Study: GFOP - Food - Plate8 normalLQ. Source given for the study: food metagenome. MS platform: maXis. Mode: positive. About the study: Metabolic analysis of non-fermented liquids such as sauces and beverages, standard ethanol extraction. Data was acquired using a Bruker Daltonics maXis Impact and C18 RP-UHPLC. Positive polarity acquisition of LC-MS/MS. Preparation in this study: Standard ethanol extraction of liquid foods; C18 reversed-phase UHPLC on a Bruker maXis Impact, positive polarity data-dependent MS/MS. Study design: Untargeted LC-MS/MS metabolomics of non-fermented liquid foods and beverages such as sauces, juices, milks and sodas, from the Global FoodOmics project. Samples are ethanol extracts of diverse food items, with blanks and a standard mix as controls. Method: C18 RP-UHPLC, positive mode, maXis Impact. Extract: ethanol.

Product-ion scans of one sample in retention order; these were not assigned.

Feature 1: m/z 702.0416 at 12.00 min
strong (>30%): 699.5895
medium (5-30%): 184.1730
weak (<5%): 249.1999 329.3126 631.4698 631.9734 698.5138 698.5787 700.4983

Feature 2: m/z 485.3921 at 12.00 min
strong (>30%): 485.3917
weak (<5%): 482.5668 483.4091

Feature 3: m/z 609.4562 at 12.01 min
strong (>30%): 609.4573
weak (<5%): 89.0619 385.2999 399.3206 607.5095

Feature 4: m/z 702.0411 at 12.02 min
strong (>30%): 699.5891
medium (5-30%): 117.0944 184.1754 249.1994 285.2833 329.3145 520.4335 631.4749 698.5122 698.5800
weak (<5%): 89.0617 133.0893 169.1990 197.2305 301.2749 621.4319 631.9703 679.4717 699.0084 700.0002

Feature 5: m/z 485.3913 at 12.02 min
strong (>30%): 485.3915
weak (<5%): 445.2809 482.5676 483.4129

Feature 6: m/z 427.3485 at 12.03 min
strong (>30%): 427.3481
medium (5-30%): 424.4972 425.4994
weak (<5%): 256.3122 387.2405 424.4131 425.3537

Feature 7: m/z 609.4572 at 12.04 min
strong (>30%): 609.4567
weak (<5%): 563.3912 607.5018

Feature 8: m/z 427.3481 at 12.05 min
strong (>30%): 427.3490
medium (5-30%): 424.4981 425.5017
weak (<5%): 214.2600 256.3022 425.3586

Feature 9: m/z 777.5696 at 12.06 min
strong (>30%): 777.5695
medium (5-30%): 775.6067
weak (<5%): 285.2893 293.2277 333.1960 716.6099 744.2673 774.6313 775.4551 775.9606

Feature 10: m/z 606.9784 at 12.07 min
strong (>30%): 89.0627 313.3168 563.3826 603.4631 603.9469 604.4752 605.4393
medium (5-30%): 85.1031 117.0923 177.1176 285.2827 343.3230 373.2230 401.2628 447.3026 481.4007 604.0964 604.9164 605.1640

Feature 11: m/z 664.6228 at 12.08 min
strong (>30%): 133.0883 283.1800 661.5006
medium (5-30%): 89.0625 134.0921 177.1152 195.1255 239.1526 284.1824 631.4665 631.9711 632.4739 660.9915 661.9939 662.5037 664.6226
weak (<5%): 178.1172 221.1396 285.1880 632.9733

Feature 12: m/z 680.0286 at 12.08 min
strong (>30%): 285.2845 676.5162 677.5150
medium (5-30%): 85.1044 89.0623 99.1198 117.0929 177.1146 197.2318 256.2104 286.2868 329.3096 447.3011 453.3656 609.4505 621.4334 677.0023 677.4320 678.4954

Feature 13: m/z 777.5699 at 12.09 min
strong (>30%): 777.5701
medium (5-30%): 775.6054
weak (<5%): 89.0615 177.1189 257.2504 293.2240 333.1972 563.3829 715.5943 716.6174 733.2658 749.0294 773.7815 775.4586 775.9688

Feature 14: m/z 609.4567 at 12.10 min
strong (>30%): 609.4567
weak (<5%): 609.3372

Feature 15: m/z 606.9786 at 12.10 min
strong (>30%): 85.1037 89.0610 99.1192 117.0929 131.1081 285.2863 343.3254 563.3885 603.4788 604.4312 604.4725 604.9293 605.4222
medium (5-30%): 97.1034 177.1159 401.3708 459.4130 481.3971 557.4457 605.1667

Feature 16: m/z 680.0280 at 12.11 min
strong (>30%): 676.5149 677.5081
medium (5-30%): 89.0625 177.1165 285.2280 285.2854 286.2846 391.3505 453.3680 505.3385 609.9619 621.4254 676.9976 678.4832

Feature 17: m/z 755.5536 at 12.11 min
strong (>30%): 755.5536
weak (<5%): 85.1025 89.0602 133.0876 169.1998 177.1160 257.2554 271.2176 689.5800 690.5763 735.5084 735.8498 736.1793 753.4323 753.6071 753.9359 754.0125

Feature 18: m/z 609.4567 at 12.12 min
strong (>30%): 609.4562

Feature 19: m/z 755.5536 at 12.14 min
strong (>30%): 755.5541
weak (<5%): 89.0630 133.0845 177.1159 271.2115 289.1703 689.5803 690.5841 753.4343 753.5924 753.6309 753.9521

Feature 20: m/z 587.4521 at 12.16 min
strong (>30%): 587.4527
medium (5-30%): 585.4820

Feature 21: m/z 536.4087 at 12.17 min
strong (>30%): 536.4071
weak (<5%): 282.2874 533.3816

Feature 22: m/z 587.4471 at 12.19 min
strong (>30%): 587.4489
medium (5-30%): 585.4815
weak (<5%): 563.3904

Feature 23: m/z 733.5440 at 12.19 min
strong (>30%): 733.5436
medium (5-30%): 731.5800
weak (<5%): 89.0631 133.0890 249.1991 285.2868 329.3089 729.9998 730.5074 730.5388 730.5989 731.4309 731.9220

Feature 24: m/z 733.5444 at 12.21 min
strong (>30%): 733.5438
medium (5-30%): 731.5807
weak (<5%): 133.0887 197.2321 329.3159 730.5209 731.4158 731.4635

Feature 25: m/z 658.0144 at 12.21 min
strong (>30%): 175.1375 197.2299 329.3131 621.4287 654.4902 654.5498 654.9899 655.4742 656.4687
medium (5-30%): 117.0931 141.1650 241.2562 285.2877 330.3141 387.3541 655.5570 655.9790

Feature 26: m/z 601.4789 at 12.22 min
strong (>30%): 601.4779
weak (<5%): 71.0904 89.0631 133.0874 147.1060 241.2215 285.2864 343.3235 597.9255 598.4268 598.9199 599.4224 599.5043

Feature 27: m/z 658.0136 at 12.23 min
strong (>30%): 85.1042 89.0620 141.1670 175.1362 197.2329 285.2849 329.3104 447.3003 621.4255 654.4895 654.5519 655.4652 655.9659 656.4556
medium (5-30%): 241.2607 654.9924 655.5552

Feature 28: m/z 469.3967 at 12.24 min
strong (>30%): 469.3969
medium (5-30%): 466.5441 467.5444

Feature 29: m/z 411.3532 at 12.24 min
strong (>30%): 411.3524
weak (<5%): 214.2580 242.2765

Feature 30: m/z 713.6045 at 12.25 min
strong (>30%): 711.5889 713.6043
medium (5-30%): 710.9841 711.2346 711.5313 711.7406 712.0297
weak (<5%): 411.3506 682.5088 710.3983 710.9118 711.4119 711.8846

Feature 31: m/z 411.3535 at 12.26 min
strong (>30%): 411.3536
weak (<5%): 214.2592 242.2903

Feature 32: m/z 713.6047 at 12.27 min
strong (>30%): 711.5312 711.5900 712.0283 713.6044
medium (5-30%): 710.9845 711.2368 711.7368
weak (<5%): 711.3882

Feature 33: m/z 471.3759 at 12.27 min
strong (>30%): 469.3967 471.3762

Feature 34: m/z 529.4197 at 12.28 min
strong (>30%): 527.4396 529.4193
weak (<5%): 527.3406

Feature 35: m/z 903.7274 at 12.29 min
strong (>30%): 903.7295
weak (<5%): 847.5911 847.9233 848.2604 901.6510 902.1509

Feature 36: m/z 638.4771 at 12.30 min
strong (>30%): 638.4778
medium (5-30%): 635.5347 636.5380
weak (<5%): 89.0619 259.1572 635.3714 635.4616 636.3453 636.4153

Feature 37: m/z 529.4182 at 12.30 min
strong (>30%): 527.4395 529.4183

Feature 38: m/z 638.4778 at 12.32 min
strong (>30%): 638.4778
medium (5-30%): 635.5336 636.5389
weak (<5%): 85.1020 89.0608 259.1596 635.3674 636.3472

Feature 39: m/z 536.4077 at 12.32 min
strong (>30%): 536.4077
weak (<5%): 282.2848 533.3749

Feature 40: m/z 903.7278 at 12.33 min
strong (>30%): 903.7289
weak (<5%): 847.9274 848.2554 901.6532 902.1512

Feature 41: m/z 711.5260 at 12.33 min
strong (>30%): 711.5260
weak (<5%): 177.1166 241.2555 271.2694 285.2862 329.3133 361.2230 402.2642 431.2840 461.2974 511.4064 700.4816 707.8436 708.4269 708.4853 708.5930 709.4136 709.5980 709.9128

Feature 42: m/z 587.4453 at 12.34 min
strong (>30%): 587.4456
medium (5-30%): 585.4814
weak (<5%): 584.5307

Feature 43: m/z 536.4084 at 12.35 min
strong (>30%): 536.4084
weak (<5%): 536.5287 536.5742

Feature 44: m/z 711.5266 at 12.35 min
strong (>30%): 711.5266
weak (<5%): 285.2858 431.2910 707.8358 708.0223 708.4308 708.5104 708.6228 709.4202 709.6130 709.9168

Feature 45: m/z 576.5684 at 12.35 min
strong (>30%): 133.0890 195.1264 573.4450 574.4490
medium (5-30%): 89.0618 151.0998 177.1159 196.1296
weak (<5%): 107.0723 134.0948 399.3261 574.9223

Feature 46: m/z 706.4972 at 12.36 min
strong (>30%): 703.5482 704.5414 706.4962
medium (5-30%): 184.1735
weak (<5%): 447.3008 704.0125

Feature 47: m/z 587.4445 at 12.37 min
strong (>30%): 587.4454
medium (5-30%): 585.4816
weak (<5%): 584.5343

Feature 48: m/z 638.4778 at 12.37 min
strong (>30%): 638.4774
weak (<5%): 89.0634 635.4695 635.5356

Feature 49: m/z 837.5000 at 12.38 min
strong (>30%): 837.4995
medium (5-30%): 835.6268
weak (<5%): 510.3078 511.3006 833.2444 833.5812 833.6513 833.9155 834.2484 834.4731 834.5875 834.6481 834.9843 835.4727 835.9667

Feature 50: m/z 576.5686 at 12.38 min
strong (>30%): 133.0883 195.1263 573.4453 574.4495
medium (5-30%): 89.0624 151.0997 177.1150 196.1299
weak (<5%): 107.0709 195.0825 574.9214

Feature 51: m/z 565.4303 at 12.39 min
strong (>30%): 565.4297
weak (<5%): 297.2454 311.2607 562.4100 562.8736 563.3841

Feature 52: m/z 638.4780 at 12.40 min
strong (>30%): 638.4785
weak (<5%): 89.0622

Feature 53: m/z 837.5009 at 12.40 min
strong (>30%): 837.5002
medium (5-30%): 833.5812 833.9171 834.2471 835.6301
weak (<5%): 511.3083 806.5818 818.2476 818.5699 818.8988 833.2390 833.6533 834.0170 834.0962 834.4857 834.5914 834.6544 834.9322 834.9759 835.4773 835.9725

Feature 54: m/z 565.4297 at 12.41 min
strong (>30%): 565.4294
weak (<5%): 89.0615 133.0876 297.2437 311.2585 562.4051 563.3271 563.3790

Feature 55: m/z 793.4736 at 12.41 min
strong (>30%): 793.4724
medium (5-30%): 791.6015
weak (<5%): 511.3032 769.8660 789.6211 790.4591 790.6289 790.9515 791.4561 791.7795 791.9547

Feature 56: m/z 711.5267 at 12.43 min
strong (>30%): 711.5262
weak (<5%): 285.2818 708.4255 708.5161 708.5969 709.4324 709.5970

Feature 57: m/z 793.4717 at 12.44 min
strong (>30%): 793.4723
medium (5-30%): 791.6016
weak (<5%): 711.5248 712.0278 769.8754 770.5399 789.6235 790.0731 790.4536 790.6287 790.9591 791.3885 791.4513 791.7880 791.9446

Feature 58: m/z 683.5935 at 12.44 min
strong (>30%): 683.5941
weak (<5%): 283.1778 681.5015 681.9976

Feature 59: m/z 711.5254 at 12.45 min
strong (>30%): 711.5256
weak (<5%): 85.1020 177.1156 285.2807 708.4221 708.5952 709.4171 709.5926 709.9156

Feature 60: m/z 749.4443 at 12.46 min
strong (>30%): 749.4448
medium (5-30%): 747.5735
weak (<5%): 712.0263 712.5339 746.4371 746.5972 746.9351 747.4386 747.7598 747.9243
